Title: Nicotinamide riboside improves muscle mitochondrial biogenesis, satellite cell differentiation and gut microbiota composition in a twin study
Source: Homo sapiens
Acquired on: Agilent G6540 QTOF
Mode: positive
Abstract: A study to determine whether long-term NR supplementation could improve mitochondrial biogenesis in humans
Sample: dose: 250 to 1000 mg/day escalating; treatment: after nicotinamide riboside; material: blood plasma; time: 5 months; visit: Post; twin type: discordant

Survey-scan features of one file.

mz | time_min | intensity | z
602.267 | 2.01 | 3.9e2 | -
352.164 | 2.02 | 2.1e3 | 1
1003.577 | 2.02 | 1.6e3 | 1
1025.560 | 2.02 | 7.6e2 | -
391.284 | 2.02 | 7.5e2 | -
312.157 | 2.02 | 5.9e2 | -
195.148 | 2.02 | 5.8e2 | -
1049.554 | 2.02 | 5.6e2 | -
675.677 | 2.02 | 5.5e2 | -
546.256 | 2.03 | 9.4e2 | 1
243.288 | 2.03 | 8.5e2 | -
199.130 | 2.03 | 7.2e2 | -
665.459 | 2.03 | 4.6e2 | -
566.255 | 2.03 | 3.9e2 | -
591.180 | 2.03 | 3.8e2 | -
266.223 | 2.04 | 9.2e2 | -
601.264 | 2.04 | 6.7e2 | -
391.340 | 2.04 | 5.5e2 | -
462.318 | 2.04 | 3.8e2 | -
534.316 | 2.05 | 2.1e3 | 1
226.182 | 2.05 | 1.1e3 | -
316.321 | 2.05 | 6.9e2 | -
162.127 | 2.05 | 5.4e2 | -
311.314 | 2.06 | 1.1e3 | -
177.138 | 2.06 | 8.2e2 | -
672.293 | 2.06 | 4.8e2 | -
262.253 | 2.06 | 3.9e2 | -
180.102 | 2.07 | 9.0e2 | -
983.606 | 2.07 | 6.1e2 | -
243.207 | 2.07 | 5.8e2 | -
672.529 | 2.07 | 4.9e2 | -
710.205 | 2.07 | 4.9e2 | -
341.183 | 2.08 | 1.1e3 | -
961.631 | 2.08 | 6.7e2 | -
195.185 | 2.08 | 5.2e2 | -
532.436 | 2.08 | 4.8e2 | -
222.114 | 2.08 | 4.0e2 | -
148.111 | 2.08 | 3.8e2 | -
378.175 | 2.09 | 9.5e2 | -
129.066 | 2.09 | 6.8e2 | -
981.593 | 2.09 | 6.0e2 | -
147.076 | 2.09 | 5.8e2 | -
518.260 | 2.09 | 5.7e2 | -
323.172 | 2.09 | 4.7e2 | -
251.156 | 2.09 | 4.1e2 | -
308.295 | 2.10 | 2.1e3 | -
248.092 | 2.10 | 2.0e3 | -
378.179 | 2.10 | 9.6e2 | -
381.342 | 2.10 | 7.1e2 | -
351.331 | 2.10 | 7.1e2 | -
229.199 | 2.10 | 5.5e2 | -
119.089 | 2.10 | 5.0e2 | -
112.051 | 2.10 | 4.9e2 | -
959.609 | 2.10 | 4.1e2 | 1
152.100 | 2.10 | 4.0e2 | -
256.174 | 2.10 | 3.9e2 | -
440.356 | 2.10 | 3.9e2 | -
247.107 | 2.11 | 9.6e2 | -
148.043 | 2.11 | 6.9e2 | -
193.143 | 2.11 | 6.0e2 | -
157.133 | 2.12 | 7.5e2 | -
185.163 | 2.12 | 5.0e2 | -
354.338 | 2.12 | 4.7e2 | -
656.314 | 2.13 | 8.4e2 | -
352.318 | 2.13 | 5.9e2 | -
213.143 | 2.13 | 5.1e2 | -
126.066 | 2.14 | 1.1e3 | -
537.535 | 2.14 | 1.1e3 | -
468.308 | 2.14 | 9.9e2 | -
174.124 | 2.14 | 6.7e2 | -
585.475 | 2.14 | 6.1e2 | -
385.350 | 2.14 | 5.9e2 | -
282.278 | 2.14 | 5.4e2 | -
523.261 | 2.14 | 4.5e2 | -
298.115 | 2.16 | 2.3e3 | -
955.579 | 2.16 | 1.8e3 | 1
516.248 | 2.16 | 1.4e3 | 1
977.557 | 2.16 | 1.3e3 | 1
337.270 | 2.16 | 5.3e2 | -
131.161 | 2.16 | 4.1e2 | -
522.257 | 2.17 | 1.1e3 | -
333.146 | 2.17 | 8.1e2 | -
226.178 | 2.17 | 7.9e2 | -
659.512 | 2.17 | 5.0e2 | -
223.217 | 2.17 | 4.6e2 | -
567.178 | 2.17 | 4.0e2 | -
153.138 | 2.17 | 4.0e2 | -
141.101 | 2.17 | 3.9e2 | -
357.688 | 2.18 | 1.1e3 | -
454.372 | 2.18 | 5.7e2 | -
289.291 | 2.18 | 5.2e2 | -
213.198 | 2.18 | 4.2e2 | -
129.138 | 2.19 | 2.3e3 | -
697.339 | 2.19 | 1.6e3 | 1
144.102 | 2.19 | 1.3e3 | -
245.186 | 2.19 | 1.0e3 | -
336.314 | 2.19 | 1.0e3 | -
428.337 | 2.19 | 1.0e3 | -
931.575 | 2.19 | 7.5e2 | 1
195.150 | 2.19 | 5.6e2 | -
953.555 | 2.20 | 4.5e2 | -
208.134 | 2.20 | 4.1e2 | -
498.258 | 2.21 | 1.0e3 | -
90.935 | 2.21 | 6.0e2 | -
492.246 | 2.21 | 5.4e2 | -
272.235 | 2.21 | 4.3e2 | -
136.050 | 2.22 | 7.5e2 | -
203.064 | 2.22 | 7.1e2 | -
224.073 | 2.22 | 4.5e2 | -
279.158 | 2.22 | 4.4e2 | -
262.254 | 2.22 | 3.8e2 | -
199.129 | 2.23 | 8.3e2 | -
386.124 | 2.23 | 6.7e2 | -
382.379 | 2.23 | 5.9e2 | -
155.117 | 2.23 | 4.5e2 | -
708.497 | 2.23 | 4.3e2 | -
119.090 | 2.24 | 5.8e2 | -
440.383 | 2.24 | 5.6e2 | -
566.570 | 2.24 | 3.8e2 | -
200.139 | 2.25 | 2.0e3 | -
448.304 | 2.25 | 5.0e2 | -
159.066 | 2.25 | 4.2e2 | -
155.081 | 2.25 | 4.1e2 | -
515.410 | 2.25 | 4.0e2 | -
271.092 | 2.26 | 1.2e3 | -
452.277 | 2.26 | 8.6e2 | -
469.392 | 2.26 | 8.6e2 | -
629.501 | 2.26 | 4.0e2 | -
377.326 | 2.27 | 1.2e3 | -
364.306 | 2.27 | 4.4e2 | -
498.399 | 2.27 | 4.2e2 | -
680.340 | 2.28 | 2.0e3 | 1
482.325 | 2.28 | 1.5e3 | -
299.140 | 2.28 | 1.4e3 | 1
658.355 | 2.28 | 1.1e3 | -
599.222 | 2.28 | 5.8e2 | -
90.091 | 2.29 | 2.2e3 | -
227.172 | 2.29 | 1.2e3 | -
157.170 | 2.29 | 5.5e2 | -
243.207 | 2.29 | 5.4e2 | -
251.183 | 2.29 | 5.3e2 | -
474.256 | 2.29 | 3.9e2 | -
224.129 | 2.30 | 4.9e2 | -
302.196 | 2.30 | 4.9e2 | -
309.297 | 2.30 | 4.0e2 | -
209.164 | 2.31 | 4.9e2 | -
171.149 | 2.31 | 4.1e2 | -
89.060 | 2.32 | 6.4e2 | -
282.281 | 2.32 | 5.0e2 | -
488.280 | 2.33 | 1.4e3 | -
300.205 | 2.33 | 6.3e2 | -
381.342 | 2.33 | 6.1e2 | -
169.131 | 2.33 | 4.7e2 | -
116.081 | 2.33 | 3.9e2 | -
510.259 | 2.34 | 5.4e2 | -
166.122 | 2.34 | 4.4e2 | -
422.348 | 2.34 | 4.3e2 | -
484.405 | 2.35 | 5.4e2 | -
202.180 | 2.35 | 4.5e2 | -
250.145 | 2.36 | 1.3e3 | -
522.356 | 2.36 | 8.4e2 | -
251.152 | 2.36 | 5.9e2 | -
187.106 | 2.38 | 4.2e2 | -
153.101 | 2.38 | 3.8e2 | -
312.325 | 2.39 | 1.1e3 | -
660.371 | 2.39 | 7.4e2 | -
347.314 | 2.39 | 5.5e2 | -
257.222 | 2.39 | 5.5e2 | -
702.537 | 2.39 | 5.4e2 | -
398.374 | 2.39 | 3.9e2 | -
105.954 | 2.40 | 2.0e3 | -
155.083 | 2.40 | 6.9e2 | -
659.509 | 2.40 | 4.6e2 | -
206.189 | 2.40 | 4.5e2 | -
172.098 | 2.40 | 4.2e2 | -
115.086 | 2.42 | 3.8e2 | -
151.096 | 2.43 | 2.2e3 | -
193.143 | 2.43 | 5.9e2 | -
782.567 | 2.43 | 5.3e2 | -
336.317 | 2.44 | 8.4e2 | -
181.134 | 2.44 | 5.5e2 | -
388.257 | 2.44 | 4.8e2 | -
199.126 | 2.45 | 5.8e2 | -
316.320 | 2.45 | 4.6e2 | -
523.286 | 2.45 | 4.1e2 | -
209.163 | 2.45 | 3.9e2 | -
208.170 | 2.45 | 3.9e2 | -
300.204 | 2.46 | 5.8e2 | -
688.520 | 2.46 | 5.6e2 | -
146.117 | 2.46 | 5.0e2 | -
675.674 | 2.46 | 4.9e2 | -
385.354 | 2.46 | 4.8e2 | -
119.089 | 2.46 | 4.0e2 | -
326.147 | 2.47 | 6.1e2 | -
226.181 | 2.48 | 1.1e3 | -
199.131 | 2.48 | 8.6e2 | -
284.128 | 2.48 | 8.0e2 | -
227.174 | 2.49 | 1.4e3 | -
500.150 | 2.49 | 5.6e2 | -
408.178 | 2.49 | 4.6e2 | -
